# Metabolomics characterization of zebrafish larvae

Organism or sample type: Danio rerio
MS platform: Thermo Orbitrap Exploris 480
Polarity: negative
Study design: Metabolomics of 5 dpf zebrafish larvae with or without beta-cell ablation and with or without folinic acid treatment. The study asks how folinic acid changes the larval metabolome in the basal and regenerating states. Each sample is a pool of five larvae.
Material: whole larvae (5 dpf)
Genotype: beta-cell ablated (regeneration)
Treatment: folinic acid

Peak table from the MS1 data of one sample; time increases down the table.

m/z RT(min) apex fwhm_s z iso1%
93.021 0.14 5.7e4 3 - -
120.032 0.18 1.8e5 6 - -
93.021 0.18 7.2e4 4 - -
126.965 0.35 3.5e5 9 - -
120.032 0.35 1.6e5 7 - -
126.965 0.60 4.0e5 25 - -
120.032 0.60 1.7e5 9 - -
93.021 0.60 8.3e4 25 - -
120.032 0.84 1.6e5 4 - -
93.021 0.87 7.9e4 24 - -
126.965 0.89 3.5e5 9 - -
120.032 0.92 1.4e5 3 - -
121.033 1.03 2.4e5 5 - -
117.020 1.03 1.0e5 3 - -
163.040 1.08 5.4e4 4 - -
144.923 1.09 2.8e5 39 - -
120.032 1.09 1.7e5 4 - -
134.047 1.09 1.4e5 50 - -
272.883 1.09 1.4e5 2 - -
846.623 1.09 1.2e5 10 1 59
195.906 1.09 1.2e5 39 - -
159.939 1.09 1.2e5 40 - -
87.045 1.09 9.9e4 7 - -
157.123 1.09 9.3e4 7 - -
262.819 1.09 7.6e4 20 - -
227.072 1.09 7.6e4 3 - -
199.170 1.09 7.5e4 7 - -
643.089 1.09 7.0e4 19 - -
86.025 1.09 6.7e4 6 - -
85.030 1.09 6.2e4 10 - -
171.139 1.09 6.1e4 7 - -
171.103 1.09 6.0e4 40 - -
228.994 1.09 5.7e4 40 - -
156.001 1.09 5.4e4 8 - -
179.038 1.11 1.8e5 9 - -
227.202 1.11 1.4e5 10 1 23
105.019 1.11 1.0e5 7 - -
253.217 1.11 8.7e4 10 - -
153.869 1.11 7.9e4 13 - -
155.866 1.11 5.6e4 12 - -
140.986 1.12 4.5e5 49 - -
100.934 1.12 3.4e5 17 - -
265.075 1.12 3.4e5 13 - -
239.871 1.12 9.5e4 29 - -
137.892 1.12 7.2e4 38 - -
267.233 1.12 6.7e4 10 - -
85.004 1.13 4.5e5 3 - -
160.935 1.13 4.0e5 40 - -
91.004 1.13 1.2e5 13 - -
161.045 1.13 6.3e4 43 - -
340.796 1.14 4.3e5 33 1 16
337.796 1.14 2.4e5 35 - -
339.796 1.14 2.0e5 31 - -
96.009 1.14 6.3e4 10 - -
338.795 1.16 2.8e5 32 - -
334.798 1.16 2.5e5 32 1 16
832.607 1.16 1.8e5 17 - -
238.870 1.16 1.8e5 29 - -
118.918 1.16 1.8e5 16 - -
79.030 1.16 1.6e5 5 - -
282.252 1.16 1.5e5 12 1 19
242.873 1.16 1.0e5 20 - -
238.913 1.16 8.6e4 39 - -
279.233 1.16 8.4e4 18 - -
232.925 1.16 6.9e4 4 - -
188.952 1.16 6.3e4 40 - -
165.023 1.17 1.2e5 52 - -
381.843 1.17 5.8e4 31 - -
88.004 1.18 2.3e5 6 - -
120.032 1.18 1.9e5 4 - -
171.832 1.18 1.0e5 37 - -
202.091 1.18 6.7e4 7 - -
130.957 1.19 8.7e4 39 - -
85.004 1.20 4.0e5 4 - -
169.834 1.20 1.8e5 37 - -
167.837 1.20 1.6e5 34 - -
379.843 1.20 7.6e4 32 - -
382.843 1.22 1.0e5 38 1 29
380.842 1.22 9.0e4 21 - -
79.030 1.23 2.9e5 5 - -
376.844 1.23 5.9e4 36 - -
120.032 1.24 1.7e5 4 - -
114.935 1.24 1.2e5 5 - -
132.868 1.24 5.8e4 40 - -
241.031 1.27 7.1e4 38 - -
182.989 1.29 3.3e5 48 - -
120.032 1.29 1.7e5 5 - -
191.108 1.30 2.1e5 40 - -
174.982 1.30 9.4e4 40 - -
149.995 1.32 5.6e4 40 - -
85.004 1.33 4.5e5 12 - -
118.927 1.34 8.3e4 11 - -
103.015 1.34 5.3e4 16 - -
88.004 1.36 3.7e5 22 - -
104.025 1.36 2.5e5 10 - -
236.953 1.39 2.5e5 39 - -
272.883 1.39 8.2e4 5 - -
79.030 1.40 4.1e5 4 - -
95.025 1.40 2.3e5 16 - -
100.934 1.45 3.4e5 9 - -
118.927 1.47 8.3e4 8 - -
85.004 1.50 5.0e5 4 - -
104.025 1.50 2.5e5 12 - -
162.982 1.50 6.3e4 41 - -
79.030 1.51 3.8e5 7 - -
95.025 1.51 2.5e5 11 - -
171.027 1.51 1.1e5 41 - -
175.001 1.51 5.9e4 36 - -
85.004 1.55 6.0e5 8 - -
104.025 1.55 2.8e5 5 - -
160.999 1.55 6.4e4 37 - -
173.004 1.56 1.5e5 38 - -
120.032 1.57 2.0e5 12 - -
100.934 1.60 2.8e5 6 - -
94.005 1.60 6.1e4 32 - -
202.090 1.63 6.6e4 23 - -
100.961 1.65 5.6e4 37 - -
118.927 1.66 7.3e4 14 - -
208.935 1.69 1.1e5 26 - -
284.522 1.69 5.8e4 6 - -
145.973 1.71 1.7e5 7 - -
280.124 1.72 6.3e4 5 2 31
137.986 1.73 5.8e4 33 - -
276.112 1.73 5.6e4 3 - -
83.025 1.74 5.8e4 30 - -
298.943 1.75 2.2e5 5 - -
96.970 1.77 2.2e5 10 - -
109.986 1.77 1.7e5 39 - -
124.002 1.77 1.4e5 65 - -
830.611 1.77 1.1e5 44 - -
301.628 1.77 1.0e5 3 - -
115.040 1.77 8.6e4 43 - -
88.004 1.79 4.9e5 23 - -
95.025 1.79 2.8e5 17 - -
416.994 1.80 6.0e5 5 - -
210.064 1.80 3.5e5 5 - -
463.050 1.80 2.8e5 6 - -
829.608 1.80 2.7e5 42 - -
426.055 1.80 2.2e5 6 - -
98.949 1.80 1.6e5 3 - -
666.058 1.80 1.3e5 4 - -
79.957 1.80 1.0e5 4 - -
203.057 1.81 5.6e5 6 - -
251.059 1.81 2.9e5 49 - -
301.112 1.81 1.9e5 7 - -
453.066 1.81 1.5e5 5 - -
525.325 1.83 3.1e5 4 - -
337.206 1.84 4.3e5 6 - -
637.360 1.85 3.4e5 4 - -
379.156 1.85 2.5e5 4 - -
651.376 1.85 2.4e5 3 - -
381.232 1.85 2.2e5 5 - -
623.345 1.85 2.2e5 4 - -
179.883 1.85 2.1e5 8 - -
321.211 1.85 2.0e5 5 - -
310.947 1.85 1.6e5 3 - -
421.227 1.85 1.4e5 4 - -
485.281 1.85 1.4e5 5 - -
101.024 1.85 1.0e5 41 - -
397.226 1.86 5.0e5 5 - -
279.127 1.86 3.9e5 5 - -
168.989 1.86 3.1e5 4 - -
266.588 1.86 2.6e5 5 - -
481.300 1.86 1.6e5 6 - -
250.959 1.86 1.6e5 6 - -
328.921 1.86 1.5e5 7 - -
666.086 1.86 1.4e5 55 - -
183.012 1.86 1.2e5 6 - -
425.258 1.86 1.1e5 5 - -
243.008 1.86 1.0e5 4 - -
218.062 1.86 8.9e4 5 - -
507.315 1.87 4.5e5 6 1 37
316.040 1.87 4.1e5 4 - -
309.153 1.87 4.1e5 5 - -
241.072 1.87 3.6e5 6 - -
323.169 1.87 3.3e5 5 - -
441.252 1.87 3.3e5 3 - -
120.031 1.87 2.4e5 4 - -
283.137 1.87 2.2e5 5 - -
393.172 1.87 2.1e5 6 - -
305.024 1.87 2.0e5 4 - -
209.085 1.87 2.0e5 5 - -
315.137 1.87 1.9e5 4 - -
245.049 1.87 1.6e5 6 - -
212.979 1.87 1.6e5 4 - -
379.061 1.87 1.4e5 4 - -
102.020 1.87 1.2e5 57 - -
497.168 1.87 1.2e5 3 - -
497.294 1.87 1.0e5 8 - -
283.110 1.88 6.1e5 4 1 25
292.029 1.88 5.7e5 6 - -
307.159 1.88 2.8e5 5 - -
307.040 1.88 2.1e5 4 - -
172.991 1.88 2.0e5 6 - -
295.137 1.88 1.5e5 5 - -
841.528 1.88 1.1e5 5 - -
112.052 1.88 1.1e5 7 - -
293.106 1.88 7.0e4 4 - -
227.997 1.90 6.2e5 6 - -
311.132 1.90 5.0e5 7 1 20
